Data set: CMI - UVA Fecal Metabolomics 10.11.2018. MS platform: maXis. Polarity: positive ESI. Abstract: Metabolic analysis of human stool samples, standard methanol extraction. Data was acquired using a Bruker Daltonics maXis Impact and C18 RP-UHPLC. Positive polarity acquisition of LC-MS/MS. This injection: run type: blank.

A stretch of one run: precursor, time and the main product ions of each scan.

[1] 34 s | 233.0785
{"ms2": [[84.9591, 100], [91.0541, 14], [93.0682, 15], [106.0377, 17], [121.1054, 16], [125.9851, 25], [142.9627, 14], [144.9239, 15], [144.9555, 23], [157.0534, 24], [169.9228, 13], [173.9268, 16], [197.0107, 21], [211.0169, 29]]}

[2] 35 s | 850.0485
{"ms2": [[139.9870, 6], [164.9571, 5], [227.9252, 7], [228.9090, 20], [238.9539, 6], [245.9373, 14], [248.9155, 6], [299.9267, 15], [300.9194, 6], [319.9296, 7], [655.9876, 6], [675.9855, 21], [808.0037, 100], [809.0002, 27]]}

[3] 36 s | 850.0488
{"ms2": [[167.9377, 9], [175.9821, 8], [227.9274, 9], [228.9101, 7], [246.9217, 6], [297.9311, 7], [299.9290, 13], [320.9230, 6], [655.9863, 7], [675.9799, 11], [790.0206, 6], [807.9999, 100], [809.0126, 26], [850.0386, 10]]}

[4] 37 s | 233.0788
{"ms2": [[84.9591, 57], [115.9625, 9], [116.9643, 7], [125.9853, 8], [128.9861, 10], [143.9981, 9], [146.9986, 8], [162.9673, 10], [163.0125, 7], [163.0283, 10], [164.0385, 8], [183.0167, 8], [193.0028, 10], [233.0815, 100]]}

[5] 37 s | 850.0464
{"ms2": [[147.9526, 5], [227.9241, 8], [228.9107, 8], [232.9254, 8], [245.9337, 15], [248.9178, 5], [431.9554, 8], [543.9543, 7], [655.9775, 7], [675.9860, 13], [807.9969, 100], [809.0089, 15], [810.0115, 5], [850.0535, 9]]}

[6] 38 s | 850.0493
{"ms2": [[175.9864, 6], [212.9175, 5], [229.9231, 3], [243.9439, 5], [245.9386, 7], [451.9628, 4], [563.9702, 3], [641.8353, 3], [675.9812, 6], [693.9803, 3], [807.8439, 3], [808.0020, 100], [809.0024, 25], [850.0493, 12]]}

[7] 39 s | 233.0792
{"ms2": [[84.9595, 67], [85.9615, 10], [100.9924, 24], [114.0237, 11], [114.9686, 10], [123.1200, 13], [148.9762, 12], [161.9899, 11], [173.0138, 9], [175.0365, 13], [179.0074, 10], [183.0176, 11], [209.0359, 10], [233.0811, 100]]}

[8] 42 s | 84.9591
{"ms2": [[84.0411, 10], [84.0818, 17], [84.9581, 100], [85.0259, 14]]}

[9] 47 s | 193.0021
{"ms2": [[84.9602, 100], [88.9504, 15], [92.9498, 11], [104.0115, 18], [105.0332, 24], [106.9886, 11], [118.9576, 16], [135.0425, 11], [151.0517, 13], [164.0356, 13], [165.0048, 29], [174.9942, 20], [183.0176, 24], [193.0023, 81]]}

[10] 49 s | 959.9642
{"ms2": [[80.9481, 16], [90.9768, 17], [297.9687, 17], [378.0439, 17], [407.0570, 16], [433.9435, 21], [448.9084, 20], [457.8387, 15], [469.9271, 15], [537.0505, 16], [825.9808, 37], [862.6408, 20], [922.0082, 50], [957.9846, 100]]}

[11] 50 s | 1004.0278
{"ms2": [[135.0020, 10], [211.0818, 8], [247.9317, 14], [249.9147, 10], [344.9868, 9], [384.9445, 8], [419.0858, 8], [440.8732, 10], [751.2457, 10], [786.8280, 9], [912.7462, 8], [920.8454, 11], [943.9858, 100], [945.0130, 32]]}

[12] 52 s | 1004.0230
{"ms2": [[83.0210, 8], [84.0813, 13], [250.9151, 7], [330.7931, 7], [419.7461, 12], [567.5077, 11], [582.8827, 8], [677.9962, 9], [799.8229, 8], [851.3569, 9], [921.9926, 9], [922.0377, 10], [943.9916, 100], [944.9866, 46]]}

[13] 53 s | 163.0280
{"ms2": [[75.0394, 8], [79.0198, 6], [83.0480, 9], [84.9597, 100], [97.0303, 10], [103.0389, 7], [103.9751, 9], [105.0319, 53], [112.0283, 7], [114.9534, 5], [134.9666, 6], [140.9868, 8], [147.0004, 5], [163.0319, 6]]}

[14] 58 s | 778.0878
{"ms2": [[142.9539, 10], [162.9590, 14], [175.9881, 12], [182.9717, 9], [236.9576, 20], [247.9336, 9], [277.9374, 9], [335.9454, 7], [429.9659, 9], [539.8300, 8], [561.9718, 14], [693.9978, 100], [695.0164, 8], [736.0337, 32]]}

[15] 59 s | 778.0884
{"ms2": [[225.9312, 17], [244.8465, 13], [303.0761, 16], [323.0700, 13], [380.9128, 13], [560.0223, 14], [561.9796, 19], [590.8529, 18], [667.3284, 13], [693.9916, 100], [694.9891, 13], [735.9759, 16], [736.0405, 33], [737.0187, 16]]}

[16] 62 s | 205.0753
{"ms2": [[84.9053, 17], [84.9592, 100], [116.9857, 13], [118.9429, 11], [136.9524, 9], [144.0013, 14], [145.9225, 12], [147.0006, 14], [150.9622, 12], [156.0409, 10], [161.0215, 11], [161.9876, 12], [163.0299, 20], [181.0470, 16]]}

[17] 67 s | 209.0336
{"ms2": [[78.0420, 19], [105.0324, 100], [106.9583, 18], [126.9521, 15], [133.0018, 18], [137.0604, 17], [142.9837, 23], [149.0620, 68], [163.0279, 21], [163.0551, 15], [165.0169, 16], [166.9686, 22], [181.0086, 18], [187.1314, 15]]}

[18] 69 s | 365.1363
{"ms2": [[105.0339, 8], [149.0244, 8], [165.0072, 7], [186.7918, 10], [190.9614, 8], [196.0989, 9], [219.9539, 11], [231.0663, 7], [237.0273, 7], [245.0370, 8], [253.0027, 10], [316.9447, 9], [363.0996, 8], [365.1400, 100]]}

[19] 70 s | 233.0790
{"ms2": [[84.9592, 42], [100.9658, 12], [105.0323, 9], [125.9879, 16], [131.9736, 9], [144.0017, 11], [147.0587, 12], [149.1145, 11], [174.9913, 36], [178.9648, 12], [192.9784, 16], [193.9919, 12], [208.9710, 9], [233.0811, 100]]}

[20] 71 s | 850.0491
{"ms2": [[212.9127, 5], [227.9272, 4], [236.9538, 3], [245.9399, 5], [299.9269, 10], [319.9383, 4], [543.9578, 5], [563.9860, 5], [675.9797, 5], [807.7421, 3], [808.0024, 100], [809.0141, 15], [809.9937, 4], [850.0458, 9]]}

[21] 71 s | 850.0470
{"ms2": [[212.9147, 5], [225.9285, 3], [227.9253, 7], [228.9133, 6], [245.9382, 5], [299.9266, 5], [543.9609, 4], [563.9713, 7], [675.9828, 11], [676.9896, 3], [696.0002, 2], [808.0015, 100], [809.0009, 16], [850.0513, 6]]}

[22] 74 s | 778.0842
{"ms2": [[169.0490, 11], [182.9681, 11], [226.9153, 9], [242.9842, 15], [317.9377, 10], [354.9592, 16], [469.9760, 10], [521.3888, 11], [562.9907, 15], [626.8336, 12], [693.9884, 100], [695.0034, 18], [736.0450, 23], [737.0458, 13]]}

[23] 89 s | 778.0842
{"ms2": [[160.9883, 16], [165.9477, 17], [290.0140, 17], [338.9377, 14], [409.9319, 24], [463.1665, 15], [470.9249, 18], [512.8209, 17], [543.2925, 16], [604.4873, 15], [693.9951, 100], [694.9969, 30], [695.9966, 19], [736.0500, 46]]}

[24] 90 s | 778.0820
{"ms2": [[146.9662, 12], [188.9571, 12], [215.9722, 14], [225.9318, 24], [227.9280, 11], [228.9316, 11], [233.9813, 13], [245.9308, 14], [297.9200, 14], [315.9522, 12], [561.9799, 21], [693.9918, 100], [694.9861, 20], [736.0201, 12]]}

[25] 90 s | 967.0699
{"ms2": [[175.9872, 12], [229.9197, 31], [233.0822, 9], [245.9388, 9], [247.9385, 9], [299.9304, 12], [358.4181, 17], [420.4285, 15], [475.3608, 13], [677.9899, 10], [682.8010, 11], [748.6239, 22], [922.0048, 100], [922.9910, 25]]}

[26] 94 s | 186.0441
{"ms2": [[84.9589, 100], [104.9748, 8], [110.9781, 10], [114.9525, 14], [117.9774, 9], [119.9583, 9], [126.9689, 8], [128.9503, 9], [131.0034, 8], [145.0158, 9], [145.9539, 9], [153.0902, 10], [157.9884, 9], [163.0281, 21]]}

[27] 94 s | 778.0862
{"ms2": [[163.9712, 15], [164.9571, 17], [208.9665, 13], [278.0346, 16], [297.9266, 25], [429.9216, 19], [449.9599, 16], [468.9846, 20], [530.7812, 13], [561.9625, 29], [607.2802, 15], [693.9930, 100], [695.0224, 16], [736.0440, 41]]}

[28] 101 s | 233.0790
{"ms2": [[84.9604, 42], [100.9928, 14], [102.9672, 11], [121.1047, 9], [125.9867, 25], [162.9646, 17], [163.0259, 18], [174.9887, 25], [176.9514, 10], [190.9638, 16], [192.9784, 11], [193.0019, 20], [208.9742, 9], [233.0819, 100]]}

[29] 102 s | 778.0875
{"ms2": [[164.9645, 17], [225.9315, 33], [228.9081, 34], [246.9191, 23], [258.8207, 19], [317.9367, 18], [364.7648, 17], [541.9684, 22], [561.9543, 17], [693.9965, 100], [694.9424, 18], [695.0041, 27], [736.0399, 55], [737.0286, 17]]}

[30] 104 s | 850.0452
{"ms2": [[175.9814, 6], [227.9272, 8], [228.9116, 7], [245.9378, 12], [246.9200, 6], [247.9299, 7], [319.9092, 4], [319.9368, 5], [543.9547, 4], [675.9771, 11], [808.0008, 100], [809.0057, 13], [810.0059, 5], [850.0358, 8]]}

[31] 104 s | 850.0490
{"ms2": [[227.9284, 6], [243.9384, 4], [245.9392, 6], [246.9191, 5], [248.9203, 5], [317.9359, 4], [319.9316, 6], [451.9562, 6], [563.9661, 5], [655.9642, 8], [675.9883, 10], [807.9995, 100], [809.0001, 22], [850.0518, 10]]}

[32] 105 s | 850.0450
{"ms2": [[227.9242, 5], [228.9079, 3], [245.9381, 11], [247.9327, 3], [276.9742, 2], [299.9275, 3], [317.9420, 2], [319.9262, 4], [523.9666, 2], [675.9866, 8], [807.9980, 100], [809.0075, 14], [810.0050, 3], [850.0499, 9]]}

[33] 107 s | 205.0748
{"ms2": [[76.9526, 15], [84.9610, 100], [95.0857, 18], [102.9761, 14], [105.0435, 15], [109.0671, 15], [127.0778, 16], [145.0187, 13], [161.0163, 16], [163.0290, 19], [163.9648, 16], [165.0045, 22], [176.1400, 13], [181.0384, 20]]}

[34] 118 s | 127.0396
{"ms2": [[81.0203, 13], [81.0327, 20], [83.0510, 12], [84.0436, 10], [84.9576, 100], [89.9408, 7], [102.9705, 11], [109.0257, 35], [110.0289, 3], [110.9743, 8], [120.9880, 13], [122.0356, 14], [127.0367, 74]]}

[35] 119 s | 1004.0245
{"ms2": [[84.9594, 13], [299.9363, 12], [350.9838, 8], [387.7195, 9], [433.0181, 8], [475.3754, 9], [509.8794, 8], [790.0013, 11], [804.3399, 8], [921.9858, 10], [943.5816, 10], [943.9930, 100], [944.6682, 8], [944.9792, 22]]}

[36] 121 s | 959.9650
{"ms2": [[173.9941, 19], [229.9252, 31], [269.0097, 16], [271.9665, 15], [334.8152, 16], [423.0122, 16], [447.3660, 18], [471.9229, 16], [563.7868, 14], [739.2753, 18], [762.4724, 14], [875.7594, 18], [922.0074, 23], [957.9932, 100]]}

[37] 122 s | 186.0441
{"ms2": [[81.0668, 7], [84.9589, 100], [92.9517, 6], [95.0119, 9], [102.9715, 8], [113.9652, 6], [115.9615, 6], [120.9797, 9], [125.9870, 22], [132.9652, 6], [143.9600, 13], [143.9988, 6], [162.0065, 15], [163.0287, 14]]}

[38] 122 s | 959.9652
{"ms2": [[167.9390, 11], [248.9163, 10], [250.9401, 15], [299.9215, 12], [319.9307, 13], [338.9127, 10], [544.9373, 15], [660.8426, 11], [789.9843, 10], [825.9753, 13], [922.0029, 11], [943.9735, 11], [957.9918, 100], [959.9760, 13]]}

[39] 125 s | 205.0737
{"ms2": [[84.0413, 11], [84.9600, 100], [94.0656, 12], [102.9704, 9], [118.9426, 7], [125.9883, 13], [141.0916, 11], [144.0630, 7], [144.9905, 9], [145.0134, 7], [147.1146, 6], [163.0261, 10], [179.0231, 10], [182.9510, 8]]}

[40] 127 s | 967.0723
{"ms2": [[202.9736, 16], [210.9184, 18], [229.0639, 19], [232.9225, 24], [250.9126, 15], [277.9833, 22], [358.9514, 15], [375.9961, 21], [433.9493, 18], [502.0072, 18], [539.0570, 15], [722.4465, 16], [922.0197, 100], [923.0035, 50]]}

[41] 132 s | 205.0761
{"ms2": [[84.9604, 100], [89.9353, 12], [102.9703, 11], [114.9848, 8], [125.9863, 11], [128.9831, 11], [132.9464, 9], [133.0091, 16], [142.9999, 6], [144.0573, 6], [148.9330, 7], [150.0161, 14], [159.9618, 12], [163.0020, 7]]}

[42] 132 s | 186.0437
{"ms2": [[83.0838, 15], [84.9608, 100], [97.0641, 14], [100.9926, 14], [103.9380, 20], [106.0378, 15], [118.9458, 14], [125.9867, 17], [126.9869, 15], [131.9710, 16], [140.1462, 13], [143.9922, 17], [150.9568, 13], [167.1394, 13]]}

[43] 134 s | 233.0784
{"ms2": [[84.9602, 70], [101.0631, 14], [105.0336, 24], [143.9938, 17], [145.0117, 18], [174.9870, 19], [181.0440, 33], [190.9647, 16], [193.0028, 17], [197.0148, 15], [201.0393, 18], [205.0390, 22], [208.9731, 18], [233.0750, 100]]}

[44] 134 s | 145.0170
{"ms2": [[84.9593, 100], [86.0594, 5], [98.9844, 11], [105.0312, 2], [112.0260, 7], [117.0363, 7], [118.0625, 6], [125.9872, 14], [126.9508, 7], [136.9537, 6], [139.0266, 3], [142.9834, 6]]}

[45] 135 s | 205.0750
{"ms2": [[84.9591, 100], [86.9539, 9], [97.0671, 18], [98.9740, 16], [102.9707, 28], [115.9684, 16], [118.9466, 19], [140.0007, 9], [140.9922, 17], [147.9961, 11], [163.0277, 33], [174.9868, 14], [181.0417, 19], [197.0134, 13]]}

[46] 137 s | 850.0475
{"ms2": [[212.9236, 2], [227.9284, 4], [245.9375, 3], [246.8976, 3], [246.9216, 4], [247.9326, 4], [248.9201, 3], [339.9435, 2], [451.9587, 3], [675.9839, 5], [808.0045, 100], [809.0123, 11], [809.9997, 3], [850.0394, 13]]}

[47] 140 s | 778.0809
{"ms2": [[81.8848, 13], [162.9594, 14], [225.9299, 23], [257.0074, 14], [270.9763, 14], [288.8029, 18], [289.9366, 20], [315.9431, 16], [415.9261, 19], [508.7401, 13], [520.0253, 13], [538.9445, 14], [693.9912, 100], [736.0403, 47]]}

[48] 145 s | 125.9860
{"ms2": [[84.9598, 100], [85.0375, 6], [90.8615, 5], [93.0213, 8], [96.9971, 10], [97.0428, 8], [100.9957, 7], [102.9718, 14], [107.9097, 7], [107.9504, 8], [109.0291, 9], [110.0323, 10], [114.0253, 11]]}

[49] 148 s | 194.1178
{"ms2": [[79.0124, 7], [84.9592, 16], [90.9448, 6], [109.0055, 6], [109.9567, 6], [129.9719, 7], [135.0014, 5], [135.0441, 61], [151.0681, 7], [157.0619, 4], [159.0825, 8], [171.0238, 5], [174.9892, 6], [194.1200, 100]]}

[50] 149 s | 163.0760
{"ms2": [[77.0373, 26], [84.9602, 16], [95.0477, 19], [98.9858, 17], [105.0308, 73], [107.0672, 8], [115.0605, 16], [116.9276, 5], [116.9705, 18], [122.9397, 16], [124.0811, 17], [147.0449, 16], [163.0741, 100]]}

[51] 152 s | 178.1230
{"ms2": [[84.9599, 5], [85.0658, 5], [91.0538, 16], [100.9917, 5], [104.0457, 4], [112.0724, 4], [119.0454, 7], [131.0015, 6], [135.9688, 3], [136.9563, 5], [158.9714, 2], [169.9508, 3], [178.1213, 100]]}

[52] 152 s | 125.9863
{"ms2": [[84.9586, 100], [94.0267, 18], [100.9916, 10], [101.0305, 11], [108.0448, 12], [109.0306, 16], [110.0366, 17], [112.9778, 7], [114.9698, 8], [115.0283, 25]]}

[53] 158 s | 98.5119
{"ms2": [[77.9970, 19], [86.0025, 18], [87.0021, 56], [91.0435, 9], [91.0797, 7], [95.0120, 23], [96.0090, 100]]}

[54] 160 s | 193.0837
{"ms2": [[84.9622, 29], [110.0977, 12], [112.0275, 23], [131.0362, 21], [135.0438, 100], [143.0117, 19], [151.9758, 17], [165.0127, 22], [168.9793, 33], [171.0190, 34], [173.0628, 21], [180.9820, 36]]}

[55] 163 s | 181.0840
{"ms2": [[87.0449, 9], [96.9935, 6], [97.9703, 11], [98.9548, 8], [110.9668, 9], [123.0420, 15], [123.0741, 11], [124.9925, 7], [141.0539, 8], [148.9655, 12], [159.9696, 13], [165.0730, 8], [165.0965, 10], [181.0842, 100]]}

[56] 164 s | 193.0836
{"ms2": [[100.9918, 20], [107.0468, 14], [134.9913, 20], [135.0449, 16], [135.0631, 11], [135.1527, 12], [143.0374, 14], [157.0945, 18], [161.0359, 22], [163.0558, 13], [170.9628, 13], [175.0719, 13], [177.0040, 17], [193.0803, 100]]}

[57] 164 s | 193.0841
{"ms2": [[84.9623, 13], [87.0406, 10], [99.0034, 10], [100.9886, 11], [106.0701, 11], [132.0158, 16], [133.0175, 10], [135.0445, 19], [147.1192, 11], [149.0948, 14], [150.0761, 14], [157.0688, 11], [173.0692, 11], [193.0807, 100]]}

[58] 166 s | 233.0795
{"ms2": [[84.9578, 8], [101.9714, 6], [105.0343, 14], [118.0821, 7], [120.9790, 7], [133.0300, 6], [141.0262, 8], [158.0285, 7], [186.0444, 7], [196.9753, 9], [197.0136, 10], [197.0996, 9], [209.0671, 8], [233.0826, 100]]}

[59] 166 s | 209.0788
{"ms2": [[100.9895, 14], [105.0319, 70], [119.0012, 11], [130.9927, 9], [145.0226, 17], [148.0450, 13], [148.1105, 11], [149.0598, 100], [151.1110, 8], [157.9888, 9], [161.9979, 10], [184.0341, 8], [184.9369, 8], [209.0806, 59]]}

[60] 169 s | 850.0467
{"ms2": [[175.9884, 6], [210.9215, 4], [227.9276, 6], [228.9073, 5], [236.9616, 7], [245.9364, 11], [248.9143, 5], [299.9246, 9], [319.9318, 10], [583.9796, 6], [675.9875, 13], [807.9979, 100], [809.0023, 19], [810.0018, 6]]}

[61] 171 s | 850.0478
{"ms2": [[129.9401, 3], [153.9866, 3], [227.9267, 10], [228.9092, 9], [245.9319, 6], [246.9201, 5], [299.9301, 5], [319.9291, 6], [563.9761, 7], [675.9893, 5], [807.9990, 100], [809.0033, 17], [809.9957, 4], [850.0451, 7]]}

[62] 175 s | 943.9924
{"ms2": [[239.0285, 11], [361.3935, 11], [389.0081, 14], [447.1814, 11], [476.7475, 13], [547.4017, 16], [622.7589, 11], [629.6987, 14], [674.2982, 11], [703.2735, 13], [793.8675, 25], [793.9448, 11], [940.9861, 11], [943.9845, 100]]}

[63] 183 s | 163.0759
{"ms2": [[75.0252, 45], [84.9587, 20], [93.0357, 15], [99.0194, 20], [105.0345, 52], [115.0534, 15], [115.9510, 18], [122.0247, 25], [127.0935, 36], [132.0436, 22], [135.0295, 37], [135.0646, 14], [140.0600, 16], [163.0783, 100]]}

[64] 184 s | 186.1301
{"ms2": [[84.9591, 32], [85.9649, 26], [93.0359, 16], [109.0640, 21], [114.9550, 23], [127.0916, 17], [141.0543, 16], [145.0984, 23], [156.0550, 17], [163.0861, 16], [163.1176, 100], [164.1202, 19], [165.0079, 16], [186.1332, 27]]}

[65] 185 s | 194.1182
{"ms2": [[95.0836, 15], [108.0530, 15], [121.1030, 17], [125.1313, 17], [130.0443, 19], [131.0136, 14], [135.0431, 14], [136.0209, 14], [150.1362, 14], [154.9683, 13], [155.0426, 17], [170.0794, 22], [176.9890, 13], [194.1203, 100]]}

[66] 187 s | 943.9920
{"ms2": [[160.9928, 9], [179.0027, 12], [239.1328, 13], [375.8678, 11], [396.3865, 9], [414.9531, 9], [421.1239, 14], [600.9603, 11], [675.9294, 9], [703.2123, 12], [735.2435, 9], [771.4245, 9], [794.8798, 9], [943.9908, 100]]}

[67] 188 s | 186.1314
{"ms2": [[84.9591, 74], [85.0647, 29], [97.1038, 18], [98.0463, 18], [105.9331, 26], [127.0944, 79], [145.0509, 18], [145.1097, 30], [163.1158, 100], [164.0630, 18], [166.9874, 24], [181.0372, 37], [181.1262, 41], [186.1277, 40]]}

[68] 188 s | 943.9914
{"ms2": [[165.0576, 17], [186.0810, 15], [249.0248, 14], [249.1071, 14], [268.9558, 19], [323.9667, 16], [330.9113, 16], [354.9201, 16], [365.1382, 15], [403.9193, 16], [511.3024, 18], [594.0069, 19], [695.0310, 16], [943.9985, 100]]}

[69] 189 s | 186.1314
{"ms2": [[84.9573, 35], [93.0366, 12], [111.0425, 14], [116.9998, 14], [122.0133, 13], [127.0933, 11], [128.1055, 18], [128.9833, 11], [139.1081, 12], [143.0217, 11], [152.0599, 14], [163.1150, 100], [164.1164, 14], [169.0960, 11]]}

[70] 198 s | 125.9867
{"ms2": [[78.9940, 9], [79.0162, 4], [84.9590, 100], [96.0333, 14], [97.0468, 10], [100.0572, 8], [105.0172, 15], [108.0854, 13], [110.9740, 12], [111.0428, 15], [116.0009, 9], [122.9614, 10], [124.0320, 11]]}

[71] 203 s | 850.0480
{"ms2": [[89.9240, 4], [212.9180, 5], [225.9294, 4], [227.9238, 5], [228.9122, 6], [232.9235, 7], [245.9360, 9], [299.9175, 5], [339.9366, 4], [498.0030, 4], [563.9642, 7], [675.9690, 12], [808.0002, 100], [809.0061, 13]]}

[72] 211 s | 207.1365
{"ms2": [[77.0377, 13], [84.0825, 12], [89.0605, 13], [105.0319, 20], [111.0055, 14], [112.1075, 12], [128.9972, 13], [140.0024, 12], [160.9912, 11], [166.1163, 16], [166.9755, 12], [184.0031, 12], [197.0120, 17], [207.1373, 100]]}

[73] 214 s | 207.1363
{"ms2": [[93.0683, 9], [105.0304, 21], [106.0354, 9], [116.0002, 9], [121.0748, 13], [125.9847, 12], [126.0961, 10], [143.9974, 14], [154.1239, 8], [164.1127, 11], [179.0073, 10], [182.9904, 10], [197.0127, 20], [207.1337, 100]]}

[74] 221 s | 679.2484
{"ms2": [[163.9740, 13], [192.8757, 15], [228.9049, 13], [307.0197, 16], [337.1114, 88], [365.1384, 100], [366.1466, 35], [381.3958, 22], [387.0018, 14], [393.9790, 16], [430.8847, 16], [455.7609, 14], [530.8951, 16], [583.1228, 15]]}

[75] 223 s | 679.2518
{"ms2": [[156.9565, 13], [198.9973, 13], [203.8216, 12], [210.9372, 15], [238.9442, 11], [304.9682, 18], [337.1059, 59], [365.1385, 100], [366.1421, 26], [371.1496, 22], [406.8802, 16], [449.0024, 13], [498.9886, 16], [603.2593, 15]]}

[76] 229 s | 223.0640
{"ms2": [[105.0307, 23], [149.0142, 11], [159.0879, 12], [169.0356, 16], [189.0198, 16], [190.9625, 11], [191.0004, 68], [192.0017, 15], [207.0333, 92], [208.0298, 23], [209.0119, 55], [210.0087, 19], [219.0243, 15], [223.0673, 100]]}

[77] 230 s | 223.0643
{"ms2": [[74.9752, 26], [84.9612, 29], [105.0326, 28], [118.9986, 44], [173.0553, 34], [184.9890, 31], [188.9788, 24], [190.9979, 50], [193.1057, 23], [197.0190, 35], [206.9725, 24], [207.1431, 24], [209.0101, 100], [223.0677, 74]]}

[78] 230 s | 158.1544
{"ms2": [[80.9187, 8], [87.0178, 7], [98.9854, 7], [101.0085, 5], [102.0737, 9], [102.0900, 31], [117.9541, 6], [129.0995, 7], [134.9936, 5], [139.0686, 9], [158.1559, 100]]}

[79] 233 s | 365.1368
{"ms2": [[108.9974, 7], [117.0054, 5], [121.8684, 5], [170.9018, 7], [183.0981, 6], [191.0685, 5], [198.0421, 5], [243.1047, 12], [245.0493, 6], [250.8002, 4], [271.0891, 5], [293.0711, 5], [324.3860, 4], [365.1401, 100]]}

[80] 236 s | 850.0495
{"ms2": [[227.9288, 11], [245.9413, 7], [246.9231, 13], [258.9666, 9], [275.2260, 6], [299.9232, 6], [317.9365, 7], [319.9315, 9], [328.9711, 11], [675.9802, 21], [794.8866, 6], [808.0022, 100], [810.0169, 9], [850.0596, 10]]}

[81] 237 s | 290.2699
{"ms2": [[97.9879, 8], [100.9881, 8], [118.0837, 10], [148.9923, 11], [151.9813, 8], [155.0637, 8], [169.0900, 8], [183.9436, 8], [187.9957, 8], [194.9820, 10], [232.9674, 8], [240.0055, 9], [242.2512, 33], [290.2725, 100]]}

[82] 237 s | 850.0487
{"ms2": [[111.9762, 7], [234.9599, 7], [245.9307, 8], [337.1147, 9], [460.9914, 7], [543.9592, 13], [544.0093, 7], [583.9717, 8], [650.0969, 7], [675.9890, 20], [807.8793, 7], [807.9320, 6], [808.0010, 100], [809.0092, 8]]}

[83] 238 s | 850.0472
{"ms2": [[176.0003, 16], [212.9164, 17], [226.9158, 13], [227.9236, 12], [245.9362, 20], [272.9218, 15], [366.1529, 11], [487.2557, 12], [543.9628, 14], [655.9715, 12], [675.9767, 20], [808.0008, 100], [809.0001, 28], [850.0447, 21]]}

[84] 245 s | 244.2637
{"ms2": [[103.9644, 10], [130.0269, 21], [133.0997, 14], [135.1134, 15], [136.9530, 17], [143.1472, 5], [185.0126, 12], [193.1593, 17], [203.0222, 10], [207.0251, 19], [215.0193, 14], [222.0580, 25], [244.2647, 100]]}

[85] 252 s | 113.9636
{"ms2": [[90.9474, 25], [92.0008, 20], [92.9450, 11], [100.9410, 15], [106.0123, 11], [108.9534, 16], [109.0087, 12], [113.9643, 100]]}

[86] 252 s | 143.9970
{"ms2": [[84.9592, 100], [85.0631, 15], [85.9629, 14], [102.9673, 13], [120.0258, 20], [122.0136, 5], [127.0412, 11], [132.0401, 14]]}

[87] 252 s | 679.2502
{"ms2": [[137.0313, 21], [163.0731, 25], [267.1530, 20], [273.1805, 19], [337.1086, 85], [347.9963, 19], [365.1340, 100], [367.1351, 26], [388.9329, 19], [392.9688, 23], [431.6810, 20], [486.2788, 25], [516.0087, 21], [577.0088, 19]]}

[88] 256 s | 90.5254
{"ms2": [[76.0159, 11], [77.9970, 14], [78.9781, 7], [79.0152, 12], [85.0249, 20], [87.0041, 27], [87.9438, 14], [88.0223, 100]]}

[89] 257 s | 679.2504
{"ms2": [[86.1004, 12], [99.9906, 14], [111.0785, 11], [220.0995, 15], [309.1884, 12], [322.9661, 14], [337.1009, 38], [338.1125, 12], [351.0949, 11], [365.1405, 100], [366.1388, 17], [478.5182, 12], [610.9922, 15], [650.8928, 12]]}

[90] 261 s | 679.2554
{"ms2": [[149.0567, 10], [197.0145, 11], [207.0526, 11], [294.9197, 12], [337.1056, 79], [338.1053, 11], [365.1380, 100], [366.1397, 26], [411.1740, 12], [414.4326, 15], [455.0001, 12], [520.9494, 16], [562.9484, 11], [602.9659, 11]]}

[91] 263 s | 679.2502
{"ms2": [[141.0587, 17], [185.0925, 14], [200.9433, 14], [249.1514, 14], [325.1626, 14], [326.9077, 14], [337.0714, 18], [337.1076, 31], [338.1164, 15], [351.2942, 15], [351.9060, 17], [365.1382, 100], [365.1990, 13], [643.7598, 18]]}
